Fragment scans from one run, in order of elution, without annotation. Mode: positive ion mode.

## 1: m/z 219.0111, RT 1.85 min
mass/charge|Abundance (%)
97.007|9.7
99.003|7.6
115.019|4.3
134.954|4.8
138.972|6.3
140.994|14.1
143.931|11.2
143.985|27.3
152.969|7.1
158.954|16.1
159.007|100.0
160.986|6.0
201.004|9.9
219.008|5.1

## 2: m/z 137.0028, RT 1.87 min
mass/charge|Abundance (%)
77.987|7.2
78.015|5.5
86.003|33.5
86.993|82.3
87.014|6.3
94.987|7.8
95.009|78.0
96.000|100.0
99.007|6.3
104.016|60.2
105.003|4.2
116.006|23.4
125.010|13.4

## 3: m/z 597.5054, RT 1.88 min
mass/charge|Abundance (%)
136.978|10.1
154.986|5.6
168.979|7.9
170.962|5.3
173.000|15.8
238.960|7.4
247.929|4.9
451.491|10.5
519.492|36.8
528.497|100.0
529.008|18.6
543.960|5.2
565.970|6.4
566.978|5.2

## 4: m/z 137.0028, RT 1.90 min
mass/charge|Abundance (%)
69.993|5.0
77.988|43.1
78.013|7.3
78.988|7.1
86.003|46.7
86.993|70.8
87.991|6.5
95.009|100.0
95.998|71.4
104.014|64.2
107.992|6.9
108.009|11.1
116.005|21.3
125.013|8.4

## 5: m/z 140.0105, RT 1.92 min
mass/charge|Abundance (%)
78.997|70.7
79.023|19.9
80.993|19.4
90.000|10.7
97.008|100.0
99.004|58.5
101.995|17.7
104.962|28.0
110.009|16.0
115.018|25.8
117.012|35.3
119.013|16.1
124.964|32.5
125.973|11.6

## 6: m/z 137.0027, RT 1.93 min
mass/charge|Abundance (%)
76.998|7.5
77.985|14.4
86.003|35.4
86.967|5.8
86.993|90.0
87.998|24.5
90.033|6.4
95.009|100.0
95.999|62.6
103.997|7.4
104.015|29.6
107.000|8.0
116.006|12.0
125.011|14.5

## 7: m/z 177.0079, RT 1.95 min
mass/charge|Abundance (%)
86.002|30.2
87.001|13.1
95.009|100.0
96.006|35.8
97.004|7.4
104.014|33.9
105.013|9.5
108.995|10.2
116.006|23.1
117.003|16.7
117.998|5.4
125.009|7.8
126.010|9.8
147.007|12.1

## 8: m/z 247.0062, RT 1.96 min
mass/charge|Abundance (%)
90.901|10.3
108.914|14.0
125.001|20.9
140.996|14.8
143.012|33.8
143.984|34.4
153.893|35.8
159.007|100.0
168.918|27.4
168.993|42.9
171.906|48.1
186.929|88.5
187.003|84.8
189.916|12.7

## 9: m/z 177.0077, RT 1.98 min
mass/charge|Abundance (%)
76.997|11.4
86.003|27.4
86.997|14.8
95.009|100.0
96.006|37.8
97.005|9.7
104.015|58.4
105.012|10.2
108.996|7.6
116.006|16.9
117.004|14.6
125.011|6.9
126.009|7.2
147.006|10.9

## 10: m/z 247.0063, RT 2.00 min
mass/charge|Abundance (%)
90.903|23.4
125.003|33.2
125.972|8.4
140.997|24.5
143.013|70.4
143.983|48.2
153.895|32.7
159.008|100.0
168.918|31.3
168.992|42.5
171.906|67.2
186.929|65.5
187.003|82.6
189.915|20.5

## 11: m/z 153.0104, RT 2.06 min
mass/charge|Abundance (%)
78.996|22.6
97.008|100.0
101.014|33.0
104.994|17.4
108.991|20.4
109.013|16.5
110.018|38.8
118.017|11.9
123.007|22.6
132.011|9.4
139.001|12.3
140.981|17.2
141.013|11.5
141.984|15.0

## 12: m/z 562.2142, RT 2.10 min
mass/charge|Abundance (%)
117.032|8.8
145.029|52.1
146.032|10.5
164.090|7.8
177.055|100.0
178.060|9.9
182.106|6.5
188.093|10.0
206.104|23.8
224.114|33.6
321.095|6.1
339.117|4.3

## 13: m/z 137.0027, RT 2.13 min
mass/charge|Abundance (%)
76.996|5.2
77.988|12.7
86.004|18.0
86.993|76.3
87.930|5.5
87.994|8.9
95.009|100.0
95.122|4.5
95.998|53.0
104.013|27.9
108.015|4.1
116.005|9.3
125.009|10.9

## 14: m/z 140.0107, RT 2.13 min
mass/charge|Abundance (%)
78.996|23.3
80.992|10.0
95.999|8.3
97.008|21.2
99.003|100.0
115.024|9.2
117.015|10.0
118.988|11.4
124.966|20.9
128.943|7.3
134.961|6.1

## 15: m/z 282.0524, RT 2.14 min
mass/charge|Abundance (%)
79.021|27.2
89.038|66.8
117.035|57.1
124.992|37.4
134.979|36.0
143.001|35.3
145.027|100.0
149.063|52.9
152.987|42.3
161.014|26.0
177.054|87.6
222.999|27.4
226.017|30.0
267.042|22.0

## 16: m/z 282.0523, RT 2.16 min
mass/charge|Abundance (%)
79.020|19.9
89.037|35.6
117.033|53.3
134.036|21.4
134.978|49.0
143.002|35.6
145.028|100.0
149.062|23.9
152.989|44.2
161.014|43.1
162.995|19.9
177.056|64.1
249.029|21.3
267.021|16.3

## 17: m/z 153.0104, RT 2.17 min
mass/charge|Abundance (%)
78.996|47.7
87.908|8.1
88.992|15.1
97.008|100.0
101.015|21.4
104.995|19.6
108.992|10.6
110.018|8.8
123.009|34.2
123.977|16.7
139.008|19.2
140.980|36.0
141.019|21.6
141.984|11.0

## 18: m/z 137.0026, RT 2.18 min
mass/charge|Abundance (%)
77.946|6.1
77.988|30.7
86.002|49.0
86.993|99.0
95.009|100.0
95.088|7.9
95.112|6.0
95.999|95.0
97.001|14.0
99.007|12.6
103.995|7.7
104.014|57.2
108.010|7.8
116.006|19.7

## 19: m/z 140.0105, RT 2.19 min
mass/charge|Abundance (%)
79.017|17.6
80.993|77.9
90.988|17.5
97.005|100.0
99.003|36.7
101.006|15.3
101.992|15.0
102.014|25.7
106.009|15.6
109.977|37.4
111.003|10.3
119.016|51.3
124.965|49.5
125.957|15.3

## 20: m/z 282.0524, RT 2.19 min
mass/charge|Abundance (%)
79.021|100.0
117.036|39.5
118.037|22.7
119.090|17.6
134.979|17.9
145.028|49.2
147.048|18.6
152.990|34.9
161.015|47.1
177.056|31.7
211.028|21.8
249.011|41.7
254.023|32.8
269.033|23.8

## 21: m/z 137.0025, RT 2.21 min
mass/charge|Abundance (%)
76.996|7.4
77.988|22.3
78.991|9.1
86.004|10.6
86.993|100.0
95.010|98.5
96.000|48.9
97.000|4.4
99.983|4.6
104.014|42.4
108.011|11.1
109.989|4.2
120.967|4.4
125.008|4.3

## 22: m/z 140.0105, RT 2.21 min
mass/charge|Abundance (%)
78.994|37.3
86.003|23.4
91.001|23.9
95.010|17.7
95.979|18.8
97.009|92.5
98.976|14.9
99.004|100.0
101.994|19.5
109.014|22.3
118.994|15.8
124.966|28.4
124.989|20.1
125.971|20.4

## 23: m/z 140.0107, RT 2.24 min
mass/charge|Abundance (%)
78.997|32.8
92.973|7.6
96.004|8.7
97.010|62.1
98.003|9.0
99.005|100.0
101.991|10.7
109.015|14.0
109.977|7.0
110.989|8.7
122.970|12.2
124.970|9.2
124.998|33.8
129.000|8.4

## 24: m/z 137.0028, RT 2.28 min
mass/charge|Abundance (%)
77.988|24.9
85.966|5.0
86.003|28.9
86.993|100.0
87.999|4.7
95.009|87.3
95.999|61.5
96.999|4.2
99.005|4.3
104.014|54.9
116.006|22.9
125.011|9.0

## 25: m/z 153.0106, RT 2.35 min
mass/charge|Abundance (%)
78.997|41.2
90.947|11.8
97.008|100.0
101.015|14.4
104.996|17.0
106.976|12.0
106.990|9.1
108.992|19.1
109.015|14.4
110.019|25.5
118.017|18.6
122.965|9.2
140.980|16.2
141.017|17.8

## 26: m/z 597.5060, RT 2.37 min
mass/charge|Abundance (%)
131.088|18.2
149.095|28.4
150.967|10.3
155.936|14.2
165.090|10.5
191.104|17.5
209.117|20.9
335.152|13.9
451.504|10.3
519.486|35.0
528.498|100.0
529.004|19.1
529.502|19.4
537.507|25.0

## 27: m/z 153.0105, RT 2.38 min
mass/charge|Abundance (%)
78.995|30.8
88.994|7.5
97.008|100.0
101.014|15.7
104.996|10.4
110.018|7.5
118.017|13.3
122.969|11.6
123.007|17.7
132.013|11.5
140.980|23.0
141.016|17.3
141.987|9.3
142.996|9.6

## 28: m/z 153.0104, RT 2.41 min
mass/charge|Abundance (%)
78.996|31.2
79.017|9.8
90.948|8.8
97.008|100.0
101.015|33.7
108.991|12.9
110.020|10.2
114.993|10.5
118.018|7.9
120.985|7.1
132.016|7.6
140.979|26.2
141.016|30.4
141.986|17.2

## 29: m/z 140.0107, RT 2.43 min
mass/charge|Abundance (%)
78.997|30.7
80.993|15.5
87.991|9.2
88.993|12.1
90.993|19.9
97.008|100.0
98.975|11.7
99.003|86.7
101.992|10.9
110.010|8.8
115.022|18.7
117.019|8.9
122.984|9.4
124.964|25.6

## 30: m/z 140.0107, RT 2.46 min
mass/charge|Abundance (%)
78.960|10.4
78.997|46.1
79.021|14.1
80.990|16.7
88.991|11.3
97.008|90.3
99.004|100.0
106.009|10.2
117.012|8.4
122.974|10.7
124.965|21.3
125.972|5.3
127.002|8.5

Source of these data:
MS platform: Maxis II HD Bruker q-TOF
This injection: run type: standard
Dataset: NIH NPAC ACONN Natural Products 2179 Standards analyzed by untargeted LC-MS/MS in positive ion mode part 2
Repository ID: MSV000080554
